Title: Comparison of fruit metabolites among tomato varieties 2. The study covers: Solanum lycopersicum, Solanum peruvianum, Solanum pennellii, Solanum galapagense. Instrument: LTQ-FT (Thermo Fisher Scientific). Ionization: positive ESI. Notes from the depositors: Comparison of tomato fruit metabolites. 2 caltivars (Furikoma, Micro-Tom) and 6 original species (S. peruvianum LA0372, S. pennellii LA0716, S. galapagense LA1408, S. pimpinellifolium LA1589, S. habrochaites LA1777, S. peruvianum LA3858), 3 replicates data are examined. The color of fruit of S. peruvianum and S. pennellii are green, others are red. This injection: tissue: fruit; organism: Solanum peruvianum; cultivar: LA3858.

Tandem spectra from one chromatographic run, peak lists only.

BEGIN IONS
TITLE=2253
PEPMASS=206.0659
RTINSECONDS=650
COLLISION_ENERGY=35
160.156 14
188.087 100
END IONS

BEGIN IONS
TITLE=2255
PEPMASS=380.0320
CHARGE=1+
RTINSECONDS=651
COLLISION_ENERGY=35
311.931 100
END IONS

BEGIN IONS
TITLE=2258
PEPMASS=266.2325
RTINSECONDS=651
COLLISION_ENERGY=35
166.078 18
167.000 10
174.071 9
195.131 8
201.919 51
223.059 10
237.989 100
248.109 13
249.032 7
251.029 5
END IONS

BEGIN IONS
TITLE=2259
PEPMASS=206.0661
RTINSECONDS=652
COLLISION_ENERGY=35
160.099 13
188.042 100
END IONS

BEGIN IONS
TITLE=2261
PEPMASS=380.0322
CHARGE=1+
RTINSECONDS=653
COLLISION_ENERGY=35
311.957 100
END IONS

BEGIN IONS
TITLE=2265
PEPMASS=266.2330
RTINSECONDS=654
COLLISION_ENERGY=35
166.106 10
174.044 6
202.042 52
202.943 5
221.188 5
237.963 100
238.981 5
248.145 9
249.041 6
END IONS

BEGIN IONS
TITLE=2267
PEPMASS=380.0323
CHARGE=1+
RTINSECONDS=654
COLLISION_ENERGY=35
311.958 100
END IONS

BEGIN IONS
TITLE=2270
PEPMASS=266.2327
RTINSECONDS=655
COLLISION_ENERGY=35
119.043 7
166.116 12
167.150 8
174.121 12
195.148 7
202.076 47
203.060 12
238.084 100
239.028 6
249.104 12
END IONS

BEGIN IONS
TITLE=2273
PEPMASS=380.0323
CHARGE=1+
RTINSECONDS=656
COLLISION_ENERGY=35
311.925 100
END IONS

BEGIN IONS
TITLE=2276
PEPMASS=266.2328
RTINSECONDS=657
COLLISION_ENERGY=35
167.082 7
173.995 11
195.157 9
201.925 46
221.126 8
237.955 100
238.940 8
248.092 12
249.054 13
250.999 9
END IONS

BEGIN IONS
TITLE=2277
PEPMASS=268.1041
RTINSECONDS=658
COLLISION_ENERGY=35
136.092 100
END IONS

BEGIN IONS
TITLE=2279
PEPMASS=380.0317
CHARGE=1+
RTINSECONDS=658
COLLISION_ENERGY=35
311.928 100
END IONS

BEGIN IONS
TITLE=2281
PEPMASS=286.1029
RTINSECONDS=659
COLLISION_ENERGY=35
124.030 46
147.127 60
175.000 36
197.031 44
225.216 68
226.157 40
242.093 65
243.135 41
244.085 41
268.007 100
END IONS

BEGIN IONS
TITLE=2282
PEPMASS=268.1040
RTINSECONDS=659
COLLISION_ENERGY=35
136.095 100
END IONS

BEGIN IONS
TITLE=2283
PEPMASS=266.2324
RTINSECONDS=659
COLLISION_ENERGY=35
166.117 12
174.132 5
195.164 16
201.985 59
222.948 5
238.018 100
248.285 17
249.261 10
251.101 9
258.098 11
END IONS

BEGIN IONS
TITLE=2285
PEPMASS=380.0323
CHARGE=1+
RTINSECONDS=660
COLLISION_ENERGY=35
311.977 100
END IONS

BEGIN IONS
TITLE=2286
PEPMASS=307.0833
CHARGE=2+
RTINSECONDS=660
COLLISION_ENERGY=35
130.065 87
242.653 26
243.300 7
269.668 35
275.619 40
298.644 91
355.051 100
409.060 9
484.114 55
538.177 15
END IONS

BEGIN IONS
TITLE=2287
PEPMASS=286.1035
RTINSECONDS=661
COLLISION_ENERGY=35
123.162 42
124.092 38
155.190 32
174.971 23
184.145 27
241.896 98
244.949 23
258.094 26
267.190 30
268.113 100
END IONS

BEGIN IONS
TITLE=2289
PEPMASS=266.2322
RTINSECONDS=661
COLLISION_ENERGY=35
119.078 6
138.075 6
166.141 12
167.174 7
195.128 14
202.019 49
202.966 8
238.055 100
238.903 5
249.178 15
END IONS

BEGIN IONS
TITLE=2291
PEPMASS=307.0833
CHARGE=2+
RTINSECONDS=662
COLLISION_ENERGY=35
130.073 100
242.724 37
269.743 28
275.627 52
298.563 86
355.021 95
356.137 10
409.079 15
484.098 62
538.142 17
END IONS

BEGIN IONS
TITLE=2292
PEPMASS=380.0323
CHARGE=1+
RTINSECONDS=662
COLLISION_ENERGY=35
311.951 100
END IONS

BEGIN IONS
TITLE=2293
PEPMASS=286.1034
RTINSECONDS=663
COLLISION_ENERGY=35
169.212 45
174.931 30
189.119 40
197.234 100
211.254 48
225.216 58
242.030 77
244.119 64
268.038 95
271.019 32
END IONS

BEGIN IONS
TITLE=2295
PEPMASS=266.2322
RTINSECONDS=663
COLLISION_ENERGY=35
166.021 11
167.122 10
174.018 8
195.144 20
202.050 58
237.941 100
248.124 6
249.180 18
END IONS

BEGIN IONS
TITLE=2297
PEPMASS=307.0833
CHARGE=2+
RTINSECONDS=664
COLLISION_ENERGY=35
130.079 96
242.567 22
243.169 11
269.680 37
275.701 52
298.607 85
355.092 100
409.205 12
484.148 57
538.111 15
END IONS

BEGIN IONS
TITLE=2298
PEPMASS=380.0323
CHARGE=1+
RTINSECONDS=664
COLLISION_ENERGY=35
311.915 100
END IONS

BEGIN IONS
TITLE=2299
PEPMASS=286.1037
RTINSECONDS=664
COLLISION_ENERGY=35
147.135 28
170.184 27
174.039 36
197.245 24
225.115 59
227.169 25
240.105 52
242.010 100
243.156 44
267.823 60
END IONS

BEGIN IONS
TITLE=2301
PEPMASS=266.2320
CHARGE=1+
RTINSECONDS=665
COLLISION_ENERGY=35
166.049 21
167.041 6
173.920 6
195.175 7
201.995 45
224.811 4
237.972 100
248.187 5
249.117 10
END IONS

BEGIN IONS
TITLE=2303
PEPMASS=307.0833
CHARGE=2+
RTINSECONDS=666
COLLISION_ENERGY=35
130.123 90
242.732 28
269.716 36
275.560 47
298.547 72
299.195 9
355.141 100
409.033 12
484.099 58
538.130 14
END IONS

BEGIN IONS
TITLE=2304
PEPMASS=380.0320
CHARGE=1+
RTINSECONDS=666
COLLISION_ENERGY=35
311.949 100
END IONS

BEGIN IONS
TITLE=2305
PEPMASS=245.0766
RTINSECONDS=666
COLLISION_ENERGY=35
113.135 100
142.182 5
170.077 16
202.865 8
216.112 16
217.079 6
227.030 28
END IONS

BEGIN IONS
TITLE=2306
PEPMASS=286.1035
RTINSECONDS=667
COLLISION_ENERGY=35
124.138 53
148.132 33
155.096 37
169.086 28
174.057 30
175.125 28
242.140 71
243.253 70
244.252 100
268.162 33
END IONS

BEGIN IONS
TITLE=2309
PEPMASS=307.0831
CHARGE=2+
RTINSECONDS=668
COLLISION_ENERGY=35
130.114 93
242.732 30
269.626 26
275.599 47
298.546 87
299.235 12
355.093 100
409.210 15
484.067 68
538.178 15
END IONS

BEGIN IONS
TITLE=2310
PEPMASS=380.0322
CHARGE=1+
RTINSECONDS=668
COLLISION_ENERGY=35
311.963 100
END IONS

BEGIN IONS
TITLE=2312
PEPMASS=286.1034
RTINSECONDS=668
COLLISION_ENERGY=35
124.163 67
173.957 50
189.052 26
225.162 42
240.182 31
241.953 65
242.782 20
244.180 98
250.030 21
267.940 100
END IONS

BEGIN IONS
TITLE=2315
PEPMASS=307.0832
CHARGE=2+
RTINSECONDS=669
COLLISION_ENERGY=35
130.077 100
242.734 39
269.708 39
275.531 45
298.541 99
299.232 11
355.079 99
409.090 13
484.092 59
538.095 16
END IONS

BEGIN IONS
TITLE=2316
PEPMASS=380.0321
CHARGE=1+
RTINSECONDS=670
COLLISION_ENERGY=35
311.957 100
END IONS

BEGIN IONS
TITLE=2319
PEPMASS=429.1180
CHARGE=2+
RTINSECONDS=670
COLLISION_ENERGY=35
186.077 9
297.307 7
307.191 100
330.828 9
334.699 6
372.731 6
385.109 9
410.949 8
538.593 8
613.048 25
END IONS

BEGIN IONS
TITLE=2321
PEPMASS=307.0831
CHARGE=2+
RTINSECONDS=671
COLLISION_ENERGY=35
130.080 92
242.735 32
269.584 29
275.685 55
298.561 92
299.232 14
355.074 100
409.051 13
484.073 63
538.133 14
END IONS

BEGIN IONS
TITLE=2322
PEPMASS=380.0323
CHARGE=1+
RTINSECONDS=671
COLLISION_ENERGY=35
311.985 100
END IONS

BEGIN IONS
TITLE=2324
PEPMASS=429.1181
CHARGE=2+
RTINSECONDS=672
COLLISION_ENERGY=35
137.202 19
186.120 16
218.817 18
307.295 100
338.797 37
385.094 16
392.946 16
410.648 30
411.342 21
612.948 48
END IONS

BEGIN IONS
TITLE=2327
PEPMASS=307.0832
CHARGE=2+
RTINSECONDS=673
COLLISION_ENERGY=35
130.075 100
242.618 22
269.613 26
275.646 61
298.650 99
355.102 99
409.133 16
484.015 67
485.123 9
538.095 10
END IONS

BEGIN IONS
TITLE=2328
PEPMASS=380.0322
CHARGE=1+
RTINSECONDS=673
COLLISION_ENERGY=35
311.952 100
END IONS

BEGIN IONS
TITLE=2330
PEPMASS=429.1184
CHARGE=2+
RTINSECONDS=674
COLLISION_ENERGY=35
245.177 11
307.221 100
308.307 11
338.638 12
349.159 18
382.692 9
384.950 21
410.806 51
411.475 13
613.064 20
END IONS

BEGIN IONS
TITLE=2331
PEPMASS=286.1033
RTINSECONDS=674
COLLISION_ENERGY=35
123.942 98
173.950 40
223.935 41
239.897 71
242.073 49
243.232 100
248.183 37
254.106 41
268.100 100
271.107 43
END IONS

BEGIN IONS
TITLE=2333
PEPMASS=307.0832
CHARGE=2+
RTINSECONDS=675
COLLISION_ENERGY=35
130.051 96
242.814 32
269.596 37
275.571 46
298.509 75
299.225 14
355.077 100
409.102 11
484.102 70
538.134 13
END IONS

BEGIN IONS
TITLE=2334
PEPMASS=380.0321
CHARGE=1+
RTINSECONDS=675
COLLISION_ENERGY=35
311.919 100
END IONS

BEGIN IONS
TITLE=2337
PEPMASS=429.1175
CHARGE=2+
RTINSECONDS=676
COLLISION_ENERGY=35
245.388 9
307.098 100
319.090 9
321.020 9
339.079 12
349.113 10
353.020 7
355.101 8
410.930 30
613.092 28
END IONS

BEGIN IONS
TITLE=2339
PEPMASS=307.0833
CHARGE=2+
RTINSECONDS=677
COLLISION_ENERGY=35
130.112 92
242.735 34
269.740 36
275.548 46
298.533 91
299.151 15
355.076 100
409.148 15
484.130 62
538.117 13
END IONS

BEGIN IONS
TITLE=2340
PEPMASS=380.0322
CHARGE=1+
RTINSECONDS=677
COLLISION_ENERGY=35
311.919 100
END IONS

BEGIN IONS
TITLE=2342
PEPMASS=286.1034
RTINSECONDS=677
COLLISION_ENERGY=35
124.114 60
147.080 58
175.080 31
197.190 47
198.198 36
240.186 75
241.823 37
243.160 92
244.051 100
268.165 63
END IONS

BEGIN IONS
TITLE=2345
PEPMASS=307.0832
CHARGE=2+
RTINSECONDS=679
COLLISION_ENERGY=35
130.083 93
242.606 25
269.592 31
275.672 46
298.576 77
355.034 100
409.095 12
484.057 57
485.106 7
538.169 14
END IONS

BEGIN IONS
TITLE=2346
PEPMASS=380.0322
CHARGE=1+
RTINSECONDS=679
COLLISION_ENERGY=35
311.923 100
END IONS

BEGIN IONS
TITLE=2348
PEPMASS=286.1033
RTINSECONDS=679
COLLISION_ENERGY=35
174.113 44
189.226 69
201.171 35
223.941 28
225.095 38
226.182 39
241.910 100
248.075 36
267.279 29
268.223 50
END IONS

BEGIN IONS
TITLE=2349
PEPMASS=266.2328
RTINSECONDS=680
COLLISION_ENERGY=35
166.125 14
167.108 6
174.128 8
195.087 7
202.031 65
219.979 7
237.969 100
248.174 12
249.101 7
250.979 5
END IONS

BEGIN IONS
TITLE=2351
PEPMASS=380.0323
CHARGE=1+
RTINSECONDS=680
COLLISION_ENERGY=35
311.954 100
END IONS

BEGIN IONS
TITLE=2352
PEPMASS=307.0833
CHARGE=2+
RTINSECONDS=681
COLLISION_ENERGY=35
130.076 94
242.642 27
269.669 34
275.591 46
298.533 86
299.165 9
355.111 100
409.174 11
484.084 61
538.169 16
END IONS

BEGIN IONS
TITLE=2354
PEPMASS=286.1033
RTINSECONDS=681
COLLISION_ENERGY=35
123.154 70
124.145 33
155.196 24
173.961 25
175.125 50
198.190 26
241.945 100
243.256 52
245.159 33
268.112 91
END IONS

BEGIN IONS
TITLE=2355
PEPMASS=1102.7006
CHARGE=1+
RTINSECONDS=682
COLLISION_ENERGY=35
485.339 21
486.207 21
608.353 9
647.312 19
648.403 20
665.156 80
666.270 100
971.353 11
1044.450 25
1084.603 35
END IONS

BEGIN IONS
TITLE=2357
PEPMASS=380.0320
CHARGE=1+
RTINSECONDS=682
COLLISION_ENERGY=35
311.935 100
END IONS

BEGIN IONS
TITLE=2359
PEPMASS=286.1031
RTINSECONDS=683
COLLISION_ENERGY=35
124.027 23
183.141 23
197.147 44
224.031 40
225.159 59
226.229 42
240.161 25
242.073 100
245.134 39
268.177 74
END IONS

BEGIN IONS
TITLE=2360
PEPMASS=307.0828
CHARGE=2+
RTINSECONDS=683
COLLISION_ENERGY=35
130.126 92
242.723 24
269.633 34
275.640 48
298.590 99
355.101 100
409.065 11
484.049 61
485.044 10
538.120 12
END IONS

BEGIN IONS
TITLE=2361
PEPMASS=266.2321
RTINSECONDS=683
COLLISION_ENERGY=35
167.191 9
174.077 5
202.005 50
238.006 100
239.036 7
248.008 7
251.025 7
END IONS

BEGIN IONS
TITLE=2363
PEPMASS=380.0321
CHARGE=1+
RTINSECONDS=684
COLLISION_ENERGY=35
311.927 100
END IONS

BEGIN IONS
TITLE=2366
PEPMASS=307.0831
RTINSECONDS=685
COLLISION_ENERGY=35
130.013 100
131.147 4
275.719 47
289.081 5
298.678 92
END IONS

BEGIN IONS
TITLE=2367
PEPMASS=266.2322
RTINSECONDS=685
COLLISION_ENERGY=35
165.968 15
167.172 7
174.003 6
194.867 7
202.022 57
238.033 100
238.975 6
248.094 21
251.129 5
257.737 5
END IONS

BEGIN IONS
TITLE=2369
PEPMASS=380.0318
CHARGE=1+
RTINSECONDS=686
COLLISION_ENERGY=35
311.939 100
END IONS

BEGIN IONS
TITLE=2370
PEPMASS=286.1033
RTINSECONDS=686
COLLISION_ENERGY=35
124.082 49
155.017 46
197.245 92
225.023 63
225.966 44
240.240 48
241.937 100
243.246 49
244.261 56
268.157 67
END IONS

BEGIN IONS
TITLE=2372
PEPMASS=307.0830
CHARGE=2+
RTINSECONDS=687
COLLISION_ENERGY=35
130.090 81
242.595 25
269.601 28
275.723 44
298.646 85
355.120 100
381.020 8
409.164 12
484.065 58
538.133 10
END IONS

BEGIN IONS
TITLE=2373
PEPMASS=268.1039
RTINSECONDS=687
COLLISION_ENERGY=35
136.043 100
END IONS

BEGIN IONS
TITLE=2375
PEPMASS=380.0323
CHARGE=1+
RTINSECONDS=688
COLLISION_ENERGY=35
311.940 100
END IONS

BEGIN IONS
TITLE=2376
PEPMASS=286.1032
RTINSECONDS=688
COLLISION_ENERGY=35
146.987 28
201.210 25
223.119 21
224.974 51
226.170 19
240.049 67
241.268 24
242.111 100
244.254 23
268.286 49
END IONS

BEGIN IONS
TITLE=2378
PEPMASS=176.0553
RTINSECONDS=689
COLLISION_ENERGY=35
130.077 15
158.023 100
END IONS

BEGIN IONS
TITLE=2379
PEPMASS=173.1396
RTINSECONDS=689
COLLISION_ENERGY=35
113.158 13
115.163 6
156.119 100
END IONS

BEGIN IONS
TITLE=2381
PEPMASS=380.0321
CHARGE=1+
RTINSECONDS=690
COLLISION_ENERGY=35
311.930 100
END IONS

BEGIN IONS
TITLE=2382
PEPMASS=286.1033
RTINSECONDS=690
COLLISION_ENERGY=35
169.202 28
174.148 56
225.265 45
240.008 40
242.001 94
243.111 70
244.217 38
245.087 42
258.203 28
268.085 100
END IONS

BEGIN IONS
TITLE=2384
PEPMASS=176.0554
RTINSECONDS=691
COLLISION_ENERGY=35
130.053 15
157.994 100
END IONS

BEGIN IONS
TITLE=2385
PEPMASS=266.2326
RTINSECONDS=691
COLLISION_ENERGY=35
120.154 40
133.148 5
150.197 12
166.099 11
167.123 6
202.096 46
224.756 5
238.016 100
248.087 18
249.032 15
END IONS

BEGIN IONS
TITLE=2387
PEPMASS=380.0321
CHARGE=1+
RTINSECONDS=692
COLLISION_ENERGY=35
311.976 100
END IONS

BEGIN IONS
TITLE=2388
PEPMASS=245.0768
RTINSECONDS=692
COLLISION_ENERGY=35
113.046 100
227.237 6
END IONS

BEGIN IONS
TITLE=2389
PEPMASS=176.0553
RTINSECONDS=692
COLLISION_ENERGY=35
130.069 14
157.986 100
END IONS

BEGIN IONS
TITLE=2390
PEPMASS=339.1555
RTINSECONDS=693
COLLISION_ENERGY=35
160.116 100
177.170 65
321.352 6
322.150 49
END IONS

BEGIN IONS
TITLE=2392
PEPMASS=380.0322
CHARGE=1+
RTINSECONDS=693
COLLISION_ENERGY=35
311.996 100
END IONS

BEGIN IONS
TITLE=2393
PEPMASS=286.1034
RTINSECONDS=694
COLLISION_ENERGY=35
86.044 30
124.088 60
147.149 45
225.240 30
239.834 38
242.112 100
243.299 55
243.979 43
268.264 65
277.204 98
END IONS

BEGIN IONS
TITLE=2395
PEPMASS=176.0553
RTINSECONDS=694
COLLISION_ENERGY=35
130.092 15
158.031 100
END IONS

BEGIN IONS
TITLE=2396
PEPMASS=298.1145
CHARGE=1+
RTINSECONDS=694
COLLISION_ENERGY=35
166.123 100
END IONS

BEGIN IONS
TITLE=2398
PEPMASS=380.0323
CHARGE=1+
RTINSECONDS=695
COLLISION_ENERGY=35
311.950 100
END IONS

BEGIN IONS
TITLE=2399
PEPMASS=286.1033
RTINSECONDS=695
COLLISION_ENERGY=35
223.922 30
226.849 38
239.960 43
241.918 100
244.279 40
245.107 60
250.207 34
267.331 29
268.192 76
277.301 85
END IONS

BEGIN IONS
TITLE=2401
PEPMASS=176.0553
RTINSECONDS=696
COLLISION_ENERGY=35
130.154 15
158.022 100
END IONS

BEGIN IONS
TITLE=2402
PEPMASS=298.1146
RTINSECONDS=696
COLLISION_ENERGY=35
166.068 100
END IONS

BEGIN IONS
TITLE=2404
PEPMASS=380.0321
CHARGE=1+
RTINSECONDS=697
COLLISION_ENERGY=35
311.887 100
END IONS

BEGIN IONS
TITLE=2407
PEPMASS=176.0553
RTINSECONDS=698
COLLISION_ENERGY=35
130.138 14
157.964 100
END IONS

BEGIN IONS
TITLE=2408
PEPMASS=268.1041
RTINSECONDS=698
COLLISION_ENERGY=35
136.095 100
END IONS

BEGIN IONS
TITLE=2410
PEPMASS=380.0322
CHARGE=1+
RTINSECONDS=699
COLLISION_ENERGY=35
305.186 5
311.970 100
END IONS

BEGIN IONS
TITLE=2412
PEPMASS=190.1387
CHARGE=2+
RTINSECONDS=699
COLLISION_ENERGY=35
177.109 100
181.760 48
203.213 83
END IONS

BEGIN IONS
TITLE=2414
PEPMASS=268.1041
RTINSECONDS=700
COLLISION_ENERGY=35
136.076 100
END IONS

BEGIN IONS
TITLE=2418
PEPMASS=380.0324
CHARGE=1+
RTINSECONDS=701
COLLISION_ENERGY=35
311.933 100
END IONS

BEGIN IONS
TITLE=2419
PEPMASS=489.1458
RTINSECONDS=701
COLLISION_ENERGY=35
245.126 100
327.157 18
334.160 10
339.039 19
343.191 9
357.166 15
366.922 15
409.101 6
459.906 12
471.093 56
END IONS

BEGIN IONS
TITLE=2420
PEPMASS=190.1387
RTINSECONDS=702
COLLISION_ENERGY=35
172.071 6
177.162 100
END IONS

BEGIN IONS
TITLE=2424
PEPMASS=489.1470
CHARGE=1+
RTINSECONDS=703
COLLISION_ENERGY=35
244.996 100
327.022 5
339.235 7
355.429 16
357.273 6
376.813 5
426.294 8
470.915 32
472.200 8
481.114 8
END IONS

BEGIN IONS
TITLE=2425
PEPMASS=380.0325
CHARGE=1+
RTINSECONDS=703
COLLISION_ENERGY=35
311.920 100
END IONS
